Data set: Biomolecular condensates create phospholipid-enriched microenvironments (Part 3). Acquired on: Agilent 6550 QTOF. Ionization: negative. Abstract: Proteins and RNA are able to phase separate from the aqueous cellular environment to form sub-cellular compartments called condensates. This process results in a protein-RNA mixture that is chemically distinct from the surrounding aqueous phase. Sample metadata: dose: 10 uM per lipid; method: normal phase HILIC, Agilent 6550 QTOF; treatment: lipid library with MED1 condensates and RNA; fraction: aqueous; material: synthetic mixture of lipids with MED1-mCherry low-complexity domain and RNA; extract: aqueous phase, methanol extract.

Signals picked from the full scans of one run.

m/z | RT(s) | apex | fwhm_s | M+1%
223.012 | 1533 | 1.3e4 | 120 | -
287.037 | 1533 | 1.0e4 | 20 | -
157.061 | 1534 | 6.2e3 | 13 | -
303.054 | 1535 | 1.6e4 | 159 | -
622.132 | 1535 | 9.2e3 | 52 | -
201.020 | 1535 | 8.2e3 | 30 | -
269.001 | 1535 | 8.2e3 | 19 | -
234.081 | 1535 | 6.4e3 | 17 | -
248.038 | 1535 | 5.9e3 | 5 | -
357.030 | 1536 | 8.8e3 | 27 | -
115.003 | 1536 | 7.4e3 | 21 | -
358.034 | 1536 | 6.4e3 | 16 | -
297.006 | 1538 | 2.0e4 | 171 | -
153.009 | 1539 | 9.9e3 | 17 | -
430.093 | 1539 | 6.9e3 | 13 | -
957.183 | 1540 | 1.6e4 | 91 | 42
351.045 | 1540 | 1.6e4 | 39 | -
365.022 | 1540 | 8.3e3 | 28 | -
320.059 | 1540 | 7.7e3 | 31 | -
185.118 | 1540 | 7.4e3 | 36 | -
210.990 | 1540 | 7.2e3 | 30 | -
289.029 | 1541 | 1.2e4 | 70 | -
165.019 | 1541 | 1.1e4 | 24 | -
209.026 | 1541 | 7.3e3 | 12 | -
337.014 | 1541 | 7.3e3 | 32 | -
290.034 | 1542 | 1.0e4 | 21 | -
322.006 | 1542 | 8.3e3 | 39 | -
295.010 | 1543 | 1.3e4 | 99 | -
103.039 | 1543 | 6.9e3 | 24 | -
407.090 | 1544 | 7.4e3 | 22 | -
153.002 | 1545 | 1.1e4 | 8 | -
288.034 | 1547 | 1.5e4 | 109 | -
426.984 | 1547 | 8.0e3 | 42 | -
641.152 | 1548 | 1.3e4 | 79 | -
208.996 | 1549 | 1.7e4 | 141 | -
205.013 | 1549 | 8.1e3 | 21 | -
440.999 | 1549 | 7.0e3 | 29 | -
153.015 | 1550 | 1.0e4 | 8 | -
280.988 | 1550 | 8.0e3 | 39 | -
349.056 | 1551 | 1.9e4 | 180 | -
